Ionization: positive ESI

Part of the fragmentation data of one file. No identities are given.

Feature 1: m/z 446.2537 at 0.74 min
strong (>30%): 446.2537

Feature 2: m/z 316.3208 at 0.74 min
strong (>30%): 316.3209

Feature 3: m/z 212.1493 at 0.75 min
strong (>30%): 212.1494 210.1489

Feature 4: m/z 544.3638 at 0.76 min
strong (>30%): 544.3638

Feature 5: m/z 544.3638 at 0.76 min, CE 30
strong (>30%): 130.1591

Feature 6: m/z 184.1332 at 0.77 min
strong (>30%): 184.1333
weak (<5%): 180.1382

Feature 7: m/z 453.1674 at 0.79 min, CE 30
strong (>30%): 453.1666
weak (<5%): 209.2014 89.0601 335.8637 239.1490 194.1152 350.2417 441.1322 314.0376 349.8252 141.9670 77.0636 239.1950 133.1009 103.0190 74.0095 309.9585 229.7808 400.0608 410.2307 70.8795 450.8628

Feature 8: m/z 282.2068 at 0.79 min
strong (>30%): 282.2065 277.2165
medium (5-30%): 274.2166 278.2200 278.2115

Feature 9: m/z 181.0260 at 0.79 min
strong (>30%): 181.0260

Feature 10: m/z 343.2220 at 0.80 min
strong (>30%): 343.2225
medium (5-30%): 339.2274

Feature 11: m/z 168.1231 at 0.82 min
strong (>30%): 168.1232
medium (5-30%): 166.1227

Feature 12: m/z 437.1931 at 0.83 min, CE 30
strong (>30%): 437.1933
weak (<5%): 303.1201

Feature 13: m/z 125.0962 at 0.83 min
strong (>30%): 125.0962
medium (5-30%): 121.1014

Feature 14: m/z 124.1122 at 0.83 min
strong (>30%): 124.1122

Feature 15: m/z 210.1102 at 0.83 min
strong (>30%): 210.1104

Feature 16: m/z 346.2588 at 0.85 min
strong (>30%): 346.2588
medium (5-30%): 342.2637

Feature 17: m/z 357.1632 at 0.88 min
strong (>30%): 357.1632

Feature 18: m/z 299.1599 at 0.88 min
strong (>30%): 299.1600

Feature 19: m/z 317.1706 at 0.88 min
strong (>30%): 317.1707

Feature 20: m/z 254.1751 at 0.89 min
strong (>30%): 254.1752

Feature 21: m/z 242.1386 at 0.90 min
strong (>30%): 242.1387

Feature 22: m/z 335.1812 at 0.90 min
strong (>30%): 335.1812

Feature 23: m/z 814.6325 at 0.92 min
strong (>30%): 814.6315

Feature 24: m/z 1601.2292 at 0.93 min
strong (>30%): 1601.2302 1600.2269

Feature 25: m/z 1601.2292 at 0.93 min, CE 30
strong (>30%): 184.0735 1601.2299
medium (5-30%): 125.0001 800.6177
weak (<5%): 185.0769

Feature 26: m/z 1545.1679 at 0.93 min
strong (>30%): 786.6028 787.6040
medium (5-30%): 758.5714 788.6088 800.6159 759.5744 801.6191 760.5842
weak (<5%): 772.5872 789.6141

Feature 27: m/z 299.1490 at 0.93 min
strong (>30%): 299.1492

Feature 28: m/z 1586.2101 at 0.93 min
strong (>30%): 1586.2112

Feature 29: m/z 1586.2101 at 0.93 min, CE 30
strong (>30%): 1586.2079 184.0734
medium (5-30%): 125.0000 800.6185 786.6014
weak (<5%): 176.2419

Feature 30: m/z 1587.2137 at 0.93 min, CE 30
strong (>30%): 184.0734 1587.2123
medium (5-30%): 125.0000
weak (<5%): 185.0768
